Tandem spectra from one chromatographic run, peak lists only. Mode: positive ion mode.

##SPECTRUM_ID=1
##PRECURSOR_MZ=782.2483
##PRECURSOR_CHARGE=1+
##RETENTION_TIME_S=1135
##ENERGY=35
m/z, intensity
402.022, 18
403.224, 29
434.113, 97
742.770, 22
746.085, 28
756.100, 22
763.006, 47
764.204, 100
766.526, 61
769.872, 25
END

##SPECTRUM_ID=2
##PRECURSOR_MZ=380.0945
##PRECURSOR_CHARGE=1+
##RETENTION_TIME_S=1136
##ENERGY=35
m/z, intensity
112.068, 1
131.112, 1
143.145, 2
177.101, 4
208.994, 14
233.911, 4
251.010, 100
305.048, 12
312.058, 1
362.166, 2
END

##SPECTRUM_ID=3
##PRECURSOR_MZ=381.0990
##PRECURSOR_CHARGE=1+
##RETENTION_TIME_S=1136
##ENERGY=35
m/z, intensity
177.111, 3
177.978, 3
208.956, 10
210.062, 9
233.943, 3
234.925, 5
251.035, 54
252.029, 100
305.999, 13
363.018, 3
END

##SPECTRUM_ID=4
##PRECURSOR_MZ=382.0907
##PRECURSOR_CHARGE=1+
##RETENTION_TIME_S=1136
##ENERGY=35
m/z, intensity
177.127, 4
179.069, 3
208.985, 3
210.982, 11
235.983, 4
251.083, 18
252.155, 25
253.061, 100
306.030, 3
307.074, 14
END

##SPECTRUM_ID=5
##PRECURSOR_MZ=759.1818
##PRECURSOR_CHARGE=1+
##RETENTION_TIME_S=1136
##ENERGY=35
m/z, intensity
233.857, 1
251.137, 10
305.057, 2
380.063, 100
741.073, 1
END

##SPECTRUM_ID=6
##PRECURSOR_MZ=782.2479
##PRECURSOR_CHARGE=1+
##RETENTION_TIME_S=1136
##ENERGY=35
m/z, intensity
403.031, 24
433.971, 69
548.970, 33
653.090, 37
676.043, 22
707.819, 24
763.150, 80
764.083, 100
769.398, 56
771.365, 24
END

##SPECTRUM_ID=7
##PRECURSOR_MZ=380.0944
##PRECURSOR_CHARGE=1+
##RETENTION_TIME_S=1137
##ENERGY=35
m/z, intensity
112.110, 2
131.153, 2
143.104, 1
176.996, 5
209.042, 11
233.891, 5
250.982, 100
305.137, 10
312.030, 2
362.203, 3
END

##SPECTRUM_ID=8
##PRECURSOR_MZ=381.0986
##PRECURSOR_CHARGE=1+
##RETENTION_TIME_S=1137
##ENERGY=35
m/z, intensity
177.065, 5
177.993, 3
208.961, 11
210.047, 8
234.961, 5
251.045, 61
252.048, 100
305.015, 4
306.033, 16
363.068, 3
END

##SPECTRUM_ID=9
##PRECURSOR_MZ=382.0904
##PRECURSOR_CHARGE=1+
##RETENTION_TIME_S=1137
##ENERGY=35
m/z, intensity
177.084, 3
208.956, 3
211.017, 12
236.032, 5
251.087, 16
252.148, 25
253.057, 100
306.096, 3
307.081, 12
364.062, 4
END

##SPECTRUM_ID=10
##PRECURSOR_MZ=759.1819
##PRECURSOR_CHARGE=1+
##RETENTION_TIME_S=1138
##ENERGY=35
m/z, intensity
251.134, 10
305.043, 2
380.052, 100
741.049, 2
END

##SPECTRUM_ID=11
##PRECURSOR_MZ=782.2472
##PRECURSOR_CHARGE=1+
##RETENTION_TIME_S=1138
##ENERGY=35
m/z, intensity
403.312, 37
434.106, 100
569.191, 15
601.933, 16
652.036, 14
653.133, 19
721.810, 15
763.206, 42
764.200, 99
769.091, 23
END

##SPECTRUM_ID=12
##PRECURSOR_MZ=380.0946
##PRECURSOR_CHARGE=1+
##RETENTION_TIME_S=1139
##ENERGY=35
m/z, intensity
112.132, 2
143.158, 2
148.069, 1
177.044, 4
209.067, 13
233.981, 4
251.045, 100
305.140, 12
312.014, 1
362.072, 1
END

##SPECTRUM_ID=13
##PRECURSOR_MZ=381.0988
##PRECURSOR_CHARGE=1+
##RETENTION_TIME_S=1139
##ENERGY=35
m/z, intensity
177.026, 5
178.127, 4
208.986, 10
210.072, 8
235.030, 4
251.063, 56
252.032, 100
305.067, 4
306.159, 14
363.040, 3
END

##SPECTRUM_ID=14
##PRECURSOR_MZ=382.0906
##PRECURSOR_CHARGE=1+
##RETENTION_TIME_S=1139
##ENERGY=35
m/z, intensity
179.163, 3
209.121, 3
211.074, 13
236.067, 4
251.067, 18
252.018, 21
253.001, 100
307.070, 13
314.002, 3
364.114, 3
END

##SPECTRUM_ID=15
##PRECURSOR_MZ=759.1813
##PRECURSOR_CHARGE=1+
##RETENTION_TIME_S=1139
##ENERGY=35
m/z, intensity
249.055, 1
251.086, 9
282.277, 3
298.932, 1
305.029, 4
380.119, 100
571.210, 1
660.300, 1
717.093, 2
741.082, 6
END

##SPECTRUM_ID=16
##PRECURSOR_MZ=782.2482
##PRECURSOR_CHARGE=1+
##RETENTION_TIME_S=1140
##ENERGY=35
m/z, intensity
433.972, 57
619.260, 25
620.171, 23
669.098, 16
708.208, 32
763.635, 79
764.397, 48
765.537, 31
769.224, 100
771.637, 20
END

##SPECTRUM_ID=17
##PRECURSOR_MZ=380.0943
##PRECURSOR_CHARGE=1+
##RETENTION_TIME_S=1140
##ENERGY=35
m/z, intensity
112.103, 1
143.121, 2
177.096, 5
188.055, 1
208.951, 12
233.945, 5
251.042, 100
305.020, 14
311.984, 3
362.098, 3
END

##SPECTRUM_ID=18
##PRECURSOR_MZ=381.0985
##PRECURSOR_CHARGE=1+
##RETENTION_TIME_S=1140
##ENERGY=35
m/z, intensity
177.100, 5
208.932, 11
209.984, 9
234.004, 3
234.963, 4
251.066, 70
252.061, 100
305.093, 5
306.019, 15
312.988, 6
END

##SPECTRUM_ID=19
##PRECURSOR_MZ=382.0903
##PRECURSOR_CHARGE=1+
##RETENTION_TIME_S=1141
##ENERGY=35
m/z, intensity
176.995, 4
211.064, 11
235.983, 4
251.065, 18
252.155, 26
253.031, 100
306.047, 3
307.029, 11
314.008, 5
364.049, 3
END

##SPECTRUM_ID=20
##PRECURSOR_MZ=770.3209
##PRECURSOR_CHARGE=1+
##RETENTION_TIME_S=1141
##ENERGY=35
m/z, intensity
462.321, 30
543.024, 26
574.757, 35
575.445, 29
680.534, 29
709.499, 36
739.253, 27
752.104, 100
754.811, 69
758.665, 80
END

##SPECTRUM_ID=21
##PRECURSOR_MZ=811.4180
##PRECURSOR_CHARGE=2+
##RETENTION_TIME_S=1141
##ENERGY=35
m/z, intensity
666.116, 22
679.855, 42
680.511, 46
722.635, 18
736.294, 94
737.020, 100
788.051, 29
1065.508, 11
1164.600, 26
1165.565, 18
END

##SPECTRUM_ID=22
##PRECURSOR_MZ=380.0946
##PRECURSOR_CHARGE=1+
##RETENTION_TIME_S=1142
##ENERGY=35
m/z, intensity
112.112, 2
143.123, 2
177.046, 5
208.954, 11
233.974, 4
250.993, 100
286.939, 1
305.049, 11
312.032, 6
362.026, 2
END

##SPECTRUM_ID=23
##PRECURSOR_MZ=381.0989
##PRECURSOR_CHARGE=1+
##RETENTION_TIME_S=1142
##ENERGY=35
m/z, intensity
177.006, 5
208.945, 11
210.059, 9
235.036, 5
251.087, 63
252.062, 100
305.045, 4
306.003, 15
313.012, 8
362.974, 4
END

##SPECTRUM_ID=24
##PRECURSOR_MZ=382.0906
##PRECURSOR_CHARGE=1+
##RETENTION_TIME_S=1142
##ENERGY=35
m/z, intensity
177.056, 4
208.986, 4
210.177, 5
211.058, 10
251.032, 27
252.077, 41
253.021, 100
306.148, 6
306.988, 12
314.105, 9
END

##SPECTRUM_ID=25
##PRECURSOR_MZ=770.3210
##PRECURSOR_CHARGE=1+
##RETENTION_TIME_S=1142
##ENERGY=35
m/z, intensity
302.938, 31
380.094, 46
413.670, 45
446.219, 46
590.308, 43
736.722, 83
739.090, 100
751.963, 40
752.702, 50
755.457, 91
END

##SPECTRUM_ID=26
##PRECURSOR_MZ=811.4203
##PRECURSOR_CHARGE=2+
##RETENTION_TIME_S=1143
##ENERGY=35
m/z, intensity
666.134, 11
679.843, 26
680.539, 28
723.097, 7
736.584, 100
737.471, 16
788.094, 21
793.361, 10
1164.559, 17
1165.468, 9
END

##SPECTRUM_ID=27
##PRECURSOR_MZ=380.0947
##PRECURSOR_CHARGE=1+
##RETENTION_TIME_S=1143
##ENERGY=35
m/z, intensity
112.115, 2
131.048, 2
143.104, 1
177.059, 4
209.069, 13
233.984, 4
251.042, 100
305.061, 11
312.073, 14
362.250, 2
END

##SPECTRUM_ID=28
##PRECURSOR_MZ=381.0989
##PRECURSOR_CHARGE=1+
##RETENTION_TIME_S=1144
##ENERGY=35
m/z, intensity
177.072, 5
208.964, 12
209.961, 10
251.026, 69
252.020, 100
304.986, 5
306.086, 16
312.070, 7
313.055, 14
363.126, 4
END

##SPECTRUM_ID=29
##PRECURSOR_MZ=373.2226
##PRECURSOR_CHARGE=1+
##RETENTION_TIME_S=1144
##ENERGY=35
m/z, intensity
109.112, 4
135.160, 3
137.100, 3
155.077, 3
193.115, 28
211.132, 100
253.140, 4
319.171, 3
337.201, 13
355.100, 17
END

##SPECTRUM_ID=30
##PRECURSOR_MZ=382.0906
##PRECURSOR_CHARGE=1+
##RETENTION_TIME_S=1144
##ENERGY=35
m/z, intensity
177.042, 3
209.035, 3
210.961, 12
235.968, 5
250.995, 21
252.174, 39
253.021, 100
306.131, 4
307.059, 15
314.123, 16
END

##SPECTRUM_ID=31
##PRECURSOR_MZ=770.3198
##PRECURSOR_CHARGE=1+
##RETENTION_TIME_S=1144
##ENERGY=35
m/z, intensity
311.250, 23
326.323, 27
559.080, 28
573.575, 40
617.098, 25
688.833, 32
697.575, 41
751.465, 32
752.395, 100
753.484, 53
END

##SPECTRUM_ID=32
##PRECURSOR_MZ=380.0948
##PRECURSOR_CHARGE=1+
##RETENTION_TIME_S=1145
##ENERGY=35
m/z, intensity
112.079, 1
143.129, 2
177.083, 5
208.960, 12
233.968, 5
251.025, 100
286.971, 1
305.041, 11
312.031, 19
362.071, 2
END

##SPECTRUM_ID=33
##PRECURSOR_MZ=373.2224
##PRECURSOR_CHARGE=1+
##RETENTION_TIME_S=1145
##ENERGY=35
m/z, intensity
109.103, 4
135.145, 2
155.158, 4
175.112, 14
193.194, 22
211.195, 100
253.239, 2
295.185, 2
337.235, 4
355.230, 9
END

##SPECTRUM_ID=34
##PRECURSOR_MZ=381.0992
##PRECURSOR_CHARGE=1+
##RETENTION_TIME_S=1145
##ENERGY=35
m/z, intensity
177.005, 4
209.051, 12
210.011, 8
235.000, 5
251.016, 74
252.011, 100
305.101, 6
306.031, 14
312.065, 7
313.040, 22
END

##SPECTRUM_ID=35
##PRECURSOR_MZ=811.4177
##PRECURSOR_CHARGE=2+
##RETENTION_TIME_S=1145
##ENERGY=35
m/z, intensity
666.061, 12
679.855, 29
680.546, 25
736.574, 100
737.477, 20
787.820, 9
788.555, 11
1065.484, 7
1164.570, 16
1165.577, 11
END

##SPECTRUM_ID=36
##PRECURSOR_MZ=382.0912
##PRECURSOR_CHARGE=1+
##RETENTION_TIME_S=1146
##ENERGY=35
m/z, intensity
210.070, 4
211.041, 11
235.989, 4
251.027, 18
252.017, 26
252.994, 100
306.101, 4
307.113, 13
313.976, 23
364.169, 3
END

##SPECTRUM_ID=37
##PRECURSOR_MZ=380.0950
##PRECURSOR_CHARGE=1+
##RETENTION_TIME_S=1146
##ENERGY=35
m/z, intensity
112.029, 2
131.061, 1
143.110, 2
177.044, 5
208.987, 11
234.029, 5
250.989, 100
305.114, 10
311.910, 25
362.060, 2
END

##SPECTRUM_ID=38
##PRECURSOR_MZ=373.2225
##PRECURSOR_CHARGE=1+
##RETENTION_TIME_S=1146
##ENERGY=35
m/z, intensity
109.092, 2
133.111, 3
135.123, 2
137.118, 2
155.201, 3
175.222, 7
193.195, 15
211.153, 100
337.224, 2
355.188, 5
END

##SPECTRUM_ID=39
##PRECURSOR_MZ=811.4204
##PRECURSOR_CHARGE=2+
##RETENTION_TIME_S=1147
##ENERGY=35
m/z, intensity
665.978, 25
680.131, 78
681.020, 18
722.648, 20
736.325, 84
737.133, 100
787.874, 14
788.583, 23
1164.530, 21
1165.544, 18
END

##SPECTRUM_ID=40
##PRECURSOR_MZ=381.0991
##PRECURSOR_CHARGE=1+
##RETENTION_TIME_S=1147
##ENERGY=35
m/z, intensity
176.992, 4
208.960, 12
210.053, 8
251.114, 70
252.099, 100
305.002, 5
306.114, 14
312.047, 12
313.026, 26
362.943, 4
END

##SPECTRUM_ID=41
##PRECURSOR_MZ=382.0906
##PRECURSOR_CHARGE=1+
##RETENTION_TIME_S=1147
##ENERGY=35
m/z, intensity
210.967, 12
236.049, 4
250.981, 18
251.999, 23
252.996, 100
306.205, 4
307.125, 12
313.333, 4
313.963, 32
364.189, 4
END

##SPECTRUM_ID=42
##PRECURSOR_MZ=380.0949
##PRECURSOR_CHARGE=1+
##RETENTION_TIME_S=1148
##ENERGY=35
m/z, intensity
112.093, 2
130.169, 1
143.131, 2
177.107, 5
208.971, 11
234.130, 3
251.007, 100
305.118, 11
311.883, 38
362.008, 2
END

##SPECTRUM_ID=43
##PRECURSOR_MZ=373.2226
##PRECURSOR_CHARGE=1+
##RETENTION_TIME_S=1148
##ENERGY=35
m/z, intensity
133.076, 2
135.133, 2
155.048, 2
175.196, 15
193.189, 19
211.147, 100
235.074, 2
253.213, 2
355.112, 6
357.246, 3
END

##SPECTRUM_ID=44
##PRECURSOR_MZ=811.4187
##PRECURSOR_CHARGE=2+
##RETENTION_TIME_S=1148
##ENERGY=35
m/z, intensity
666.099, 13
680.113, 53
681.080, 9
722.667, 13
736.574, 100
737.572, 17
787.868, 10
788.589, 13
1164.489, 14
1165.538, 11
END

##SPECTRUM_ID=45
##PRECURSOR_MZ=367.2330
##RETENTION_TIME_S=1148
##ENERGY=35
m/z, intensity
169.183, 19
187.114, 24
201.023, 6
205.112, 100
293.093, 6
307.021, 4
321.081, 10
334.870, 4
349.372, 23
351.085, 7
END

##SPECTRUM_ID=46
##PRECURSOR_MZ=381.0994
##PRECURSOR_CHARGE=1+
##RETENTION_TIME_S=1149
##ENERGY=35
m/z, intensity
177.101, 4
208.945, 9
210.030, 9
233.871, 4
235.020, 5
251.003, 58
252.091, 100
306.056, 17
311.996, 19
313.071, 54
END

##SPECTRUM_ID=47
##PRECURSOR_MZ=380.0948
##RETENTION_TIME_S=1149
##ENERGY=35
m/z, intensity
112.112, 2
131.040, 1
143.123, 2
177.158, 5
208.998, 13
233.926, 4
250.994, 100
305.119, 10
311.911, 51
362.172, 2
END

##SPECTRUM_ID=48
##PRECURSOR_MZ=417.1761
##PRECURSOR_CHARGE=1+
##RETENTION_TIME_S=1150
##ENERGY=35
m/z, intensity
308.799, 21
329.062, 100
331.086, 20
345.020, 41
360.357, 25
364.887, 27
371.823, 21
373.185, 21
384.842, 34
399.127, 53
END

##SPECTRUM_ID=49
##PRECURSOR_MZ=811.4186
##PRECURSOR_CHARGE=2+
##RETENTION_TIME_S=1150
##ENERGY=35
m/z, intensity
666.529, 12
680.083, 73
681.017, 14
722.616, 23
736.347, 100
737.059, 84
788.146, 26
793.237, 12
1164.567, 28
1165.581, 14
END

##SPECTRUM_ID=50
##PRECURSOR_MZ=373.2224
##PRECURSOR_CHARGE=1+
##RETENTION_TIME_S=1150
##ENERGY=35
m/z, intensity
175.164, 8
193.088, 26
211.204, 100
253.078, 5
295.284, 4
313.071, 3
319.195, 4
337.252, 10
355.270, 15
357.119, 5
END

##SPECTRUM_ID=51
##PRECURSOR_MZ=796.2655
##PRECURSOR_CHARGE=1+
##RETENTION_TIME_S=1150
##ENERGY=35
m/z, intensity
512.261, 67
623.288, 39
624.418, 75
645.732, 47
722.701, 40
757.450, 79
761.069, 47
762.958, 94
778.162, 100
783.763, 46
END

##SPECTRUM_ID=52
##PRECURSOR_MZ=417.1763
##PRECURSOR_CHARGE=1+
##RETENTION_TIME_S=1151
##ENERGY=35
m/z, intensity
245.096, 31
275.124, 23
286.069, 28
336.305, 18
385.114, 36
387.279, 36
392.948, 21
398.964, 100
400.985, 25
408.265, 32
END

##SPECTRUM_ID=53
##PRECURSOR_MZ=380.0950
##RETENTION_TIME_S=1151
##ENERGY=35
m/z, intensity
112.135, 1
142.994, 2
148.038, 1
172.959, 2
177.093, 5
209.054, 11
234.000, 3
250.996, 100
305.066, 10
311.899, 79
END

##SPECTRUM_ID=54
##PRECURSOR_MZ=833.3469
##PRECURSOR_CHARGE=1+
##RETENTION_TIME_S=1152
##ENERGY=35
m/z, intensity
472.355, 23
633.233, 25
695.510, 35
769.141, 26
801.555, 71
805.419, 25
815.140, 100
817.216, 42
817.883, 42
822.047, 59
END

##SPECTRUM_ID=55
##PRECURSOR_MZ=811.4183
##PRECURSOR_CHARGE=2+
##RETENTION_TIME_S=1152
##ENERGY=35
m/z, intensity
666.541, 13
680.080, 71
680.997, 16
722.676, 19
736.371, 100
737.067, 86
787.865, 19
788.598, 18
1164.537, 25
1165.609, 15
END

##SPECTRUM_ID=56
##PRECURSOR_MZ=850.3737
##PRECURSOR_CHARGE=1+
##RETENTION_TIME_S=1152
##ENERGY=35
m/z, intensity
359.094, 13
361.231, 19
433.023, 13
433.954, 100
526.197, 25
641.345, 20
652.891, 19
687.569, 13
688.309, 30
758.908, 14
END

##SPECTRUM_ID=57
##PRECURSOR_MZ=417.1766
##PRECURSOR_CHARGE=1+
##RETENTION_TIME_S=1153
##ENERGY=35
m/z, intensity
164.831, 25
273.033, 26
285.123, 30
309.091, 63
343.042, 26
371.080, 26
378.653, 25
386.907, 25
399.033, 100
407.864, 50
END

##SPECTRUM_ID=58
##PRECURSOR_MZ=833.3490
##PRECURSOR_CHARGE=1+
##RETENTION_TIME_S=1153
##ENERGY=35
m/z, intensity
416.969, 31
447.201, 42
479.124, 21
759.911, 25
763.206, 21
795.937, 61
800.689, 32
809.767, 20
810.598, 22
814.933, 100
END

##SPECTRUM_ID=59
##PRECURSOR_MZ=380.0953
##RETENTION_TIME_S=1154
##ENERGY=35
m/z, intensity
112.006, 2
143.162, 2
173.003, 1
177.146, 5
209.001, 14
233.974, 4
250.957, 96
305.067, 11
311.933, 100
362.267, 3
END

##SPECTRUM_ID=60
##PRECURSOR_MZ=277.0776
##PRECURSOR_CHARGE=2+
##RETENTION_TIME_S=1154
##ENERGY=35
m/z, intensity
209.056, 23
210.955, 26
217.128, 100
233.047, 41
235.094, 44
248.912, 48
258.370, 27
259.134, 59
260.168, 43
261.036, 27
END

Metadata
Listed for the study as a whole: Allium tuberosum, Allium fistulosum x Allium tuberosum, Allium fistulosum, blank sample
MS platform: LTQ-FT (Thermo Fisher Scientific)
Sample: cultivar: Kinumidori; organism: Allium tuberosum; tissue: leaf
Data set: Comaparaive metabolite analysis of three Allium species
